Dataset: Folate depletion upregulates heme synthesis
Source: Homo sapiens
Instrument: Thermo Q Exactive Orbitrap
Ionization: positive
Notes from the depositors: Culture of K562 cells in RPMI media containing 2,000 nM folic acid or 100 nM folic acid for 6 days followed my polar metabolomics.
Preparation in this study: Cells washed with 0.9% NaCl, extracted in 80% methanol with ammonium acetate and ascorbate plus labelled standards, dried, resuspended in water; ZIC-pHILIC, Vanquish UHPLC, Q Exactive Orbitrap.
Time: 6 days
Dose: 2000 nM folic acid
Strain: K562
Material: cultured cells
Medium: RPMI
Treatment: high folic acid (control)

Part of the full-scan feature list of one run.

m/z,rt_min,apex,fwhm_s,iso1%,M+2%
336.093,6.61,2.1e6,11,13,-
189.087,6.61,1.8e6,9,-,-
156.029,6.61,1.6e6,11,-,-
351.032,6.65,1.6e7,9,14,3
448.109,6.65,7.2e6,9,17,-
102.055,6.65,4.1e6,41,5,-
120.066,6.65,4.0e6,39,4,-
333.093,6.65,3.9e6,11,13,-
367.006,6.65,2.9e6,11,15,-
164.056,6.65,1.7e6,11,-,-
432.114,6.65,1.6e6,11,-,-
205.119,6.68,3.5e6,11,-,-
204.051,6.68,2.2e6,13,-,-
189.040,6.72,2.2e7,13,8,1
129.018,6.72,1.1e7,13,5,-
211.022,6.72,2.6e6,11,-,-
198.040,6.79,1.8e6,15,10,-
157.061,6.86,4.4e6,15,7,-
292.049,6.86,2.0e6,13,10,-
289.056,6.90,4.2e6,15,12,2
334.114,6.90,3.9e6,13,13,-
208.082,6.93,1.8e6,20,8,-
118.086,7.01,3.1e7,13,6,-
72.081,7.01,7.0e6,13,5,-
124.100,7.01,2.3e6,13,-,-
195.038,7.01,1.8e6,17,6,-
127.050,7.04,2.1e6,13,6,-
129.066,7.08,3.9e6,15,6,-
214.083,7.08,1.7e6,22,9,5
116.071,7.15,1.8e8,7,-,-
70.065,7.15,4.7e6,7,-,-
145.025,7.15,3.8e6,9,-,-
177.051,7.19,4.8e6,13,6,-
261.108,7.22,7.8e6,22,11,-
116.075,7.22,2.8e6,9,-,-
116.071,7.26,5.6e8,6,0,1
117.074,7.30,3.5e7,17,2,-
122.085,7.30,6.4e6,13,-,-
116.067,7.33,4.1e6,9,4,4
116.066,7.33,3.7e6,15,5,4
241.155,7.33,3.3e6,15,13,-
173.056,7.33,2.6e6,19,-,-
165.055,7.37,4.0e6,6,-,-
269.075,7.37,2.7e6,11,11,-
116.076,7.37,2.1e6,17,-,-
247.093,7.44,1.2e7,15,11,-
118.086,7.44,4.1e6,30,-,-
235.039,7.44,3.8e6,13,7,5
206.103,7.48,4.5e6,15,9,-
182.082,7.51,4.3e7,17,10,-
165.055,7.51,1.4e7,15,9,-
136.076,7.51,1.2e7,17,11,-
123.044,7.51,5.7e6,15,7,-
147.044,7.51,3.3e6,17,9,-
192.109,7.51,3.2e6,15,-,-
119.049,7.51,3.1e6,17,10,-
175.072,7.58,8.3e6,13,6,-
171.077,7.58,2.0e6,19,9,-
189.087,7.66,6.6e6,15,8,-
257.027,7.69,2.7e6,13,10,-
89.035,7.73,3.6e6,7,-,-
162.113,7.76,9.6e6,11,7,-
89.035,7.87,7.3e7,9,0,-
177.062,7.87,5.6e6,11,5,-
90.038,7.87,1.7e6,13,-,-
200.103,7.91,2.5e6,24,10,-
385.129,7.95,2.2e6,15,16,4
89.035,7.98,5.6e7,9,-,-
261.108,7.98,2.9e7,13,11,1
175.072,7.98,4.0e6,13,6,-
249.108,7.98,3.0e6,13,9,-
173.092,7.98,1.6e6,17,7,-
74.097,8.02,4.3e6,11,4,-
188.036,8.05,2.4e6,11,5,-
225.049,8.13,3.0e6,11,-,-
166.054,8.16,4.5e7,15,6,5
172.067,8.16,1.2e7,13,-,-
149.027,8.16,6.8e6,15,5,4
203.067,8.20,1.8e7,13,8,-
185.056,8.20,8.0e6,13,7,-
167.045,8.20,2.6e6,13,-,-
214.071,8.20,2.3e6,13,10,-
137.035,8.20,2.2e6,13,6,-
374.070,8.20,2.0e6,26,15,-
178.071,8.23,1.2e7,11,6,-
247.058,8.23,8.0e6,11,6,-
171.113,8.23,1.8e6,244,11,-
311.029,8.27,3.9e6,15,9,-
447.066,8.27,2.7e6,13,15,-
300.072,8.27,2.0e6,15,11,-
269.040,8.27,1.7e6,11,-,-
159.027,8.30,5.1e6,13,4,-
118.086,8.30,3.5e6,45,-,-
314.054,8.30,3.4e6,13,10,-
303.050,8.30,2.5e6,17,9,-
104.071,8.34,1.7e6,36,-,-
331.077,8.38,1.9e7,15,13,2
212.056,8.45,1.0e7,13,9,-
238.056,8.45,4.3e6,11,7,-
297.098,8.45,1.9e6,13,-,-
212.095,8.48,2.2e7,19,-,-
147.040,8.48,1.1e7,9,5,-
298.094,8.48,7.2e6,24,8,-
219.098,8.52,9.3e6,15,8,-
334.077,8.52,5.8e6,13,13,-
258.045,8.52,3.4e6,11,-,-
245.066,8.52,2.7e6,11,9,-
713.067,8.52,2.7e6,11,-,-
338.050,8.52,2.5e6,13,-,-
369.114,8.52,2.5e6,11,11,-
204.051,8.52,2.2e6,11,-,-
711.070,8.52,2.2e6,11,-,-
715.065,8.52,2.1e6,13,-,-
340.047,8.52,2.0e6,13,-,-
198.098,8.55,1.8e7,9,7,-
180.087,8.55,6.7e6,9,-,-
275.087,8.55,6.5e6,11,10,-
274.092,8.55,3.2e6,13,11,21
159.040,8.55,3.1e6,13,-,-
276.196,8.55,2.6e6,86,21,-
145.050,8.55,2.6e6,11,-,-
216.050,8.55,2.6e6,13,8,-
210.061,8.55,1.7e6,6,-,-
85.029,8.55,1.7e6,9,-,-
203.053,8.59,1.6e7,9,7,-
114.055,8.59,2.1e6,15,-,-
342.120,8.59,1.7e6,11,-,-
349.118,8.63,2.5e6,19,15,-
102.055,8.63,2.5e6,6,-,-
110.071,8.63,2.2e6,6,-,-
213.099,8.63,1.6e6,21,-,-
441.163,8.66,2.4e7,11,20,3
380.112,8.66,4.5e6,13,16,-
74.060,8.66,2.2e6,6,-,-
156.077,8.70,4.1e7,13,7,-
120.066,8.70,2.2e7,13,5,-
280.092,8.73,2.2e7,19,8,-
132.077,8.73,9.9e6,6,-,-
258.123,8.73,6.7e6,9,-,-
336.087,8.73,4.1e6,24,-,-
102.055,8.73,3.9e6,11,-,-
296.066,8.73,2.4e6,17,-,-
402.133,8.73,1.8e6,15,-,-
537.196,8.77,5.5e6,11,18,-
258.096,8.80,1.1e7,17,-,-
259.108,8.80,5.7e6,17,-,-
86.060,8.80,3.2e6,9,-,-
361.088,8.80,1.7e6,15,-,-
258.110,8.84,1.8e9,15,9,1
515.214,8.84,3.9e7,11,19,4
104.107,8.84,2.0e7,9,5,-
284.106,8.84,8.0e6,15,8,-
262.103,8.84,5.8e6,11,22,-
362.084,8.84,5.6e6,19,13,-
184.074,8.84,5.4e6,15,-,-
283.110,8.84,1.8e6,15,-,-
132.066,8.88,7.1e7,17,5,1
132.077,8.88,2.8e7,13,4,-
187.035,8.91,3.4e6,13,-,-
446.159,8.91,2.3e6,26,18,-
129.066,8.98,1.5e8,13,6,-
83.060,8.98,3.6e6,15,-,-
230.096,8.98,2.1e6,17,22,-
170.058,9.06,4.8e6,13,-,-
348.070,9.06,4.3e6,13,10,-
320.091,9.06,2.8e6,15,-,-
664.117,9.13,3.9e7,15,25,6
332.562,9.13,3.7e7,13,24,-
123.055,9.13,1.2e7,11,6,-
542.069,9.13,5.5e6,13,17,-
84.045,9.16,2.7e7,9,-,-
131.053,9.16,2.5e7,9,-,-
146.093,9.16,2.1e7,11,4,-
101.071,9.16,9.1e6,9,-,-
147.070,9.16,3.2e6,13,-,-
130.045,9.16,3.2e6,13,-,-
524.059,9.16,1.9e6,13,19,-
136.062,9.16,1.9e6,15,-,-
428.037,9.16,1.7e6,13,-,-
147.077,9.20,5.3e8,11,6,1
130.055,9.20,2.7e6,13,-,-
74.097,9.20,2.1e6,19,-,-
171.077,9.20,1.8e6,17,-,-
130.050,9.23,5.3e8,15,0,1
148.074,9.23,4.3e6,15,-,-
147.071,9.23,4.2e6,13,-,-
249.108,9.23,1.7e6,22,-,-
169.059,9.27,4.9e6,17,6,-
130.056,9.27,3.4e6,11,-,-
147.072,9.27,3.2e6,9,-,-
147.083,9.27,3.2e6,17,-,-
131.047,9.27,1.8e6,15,-,-
123.055,9.31,5.3e6,11,-,-
126.022,9.31,1.8e6,13,-,-
133.061,9.38,2.6e7,13,4,-
87.055,9.38,2.7e6,13,-,-
361.183,9.38,1.8e6,15,-,-
116.034,9.38,1.6e6,13,-,-
90.055,9.41,7.7e6,9,4,-
74.097,9.41,3.1e6,11,-,-
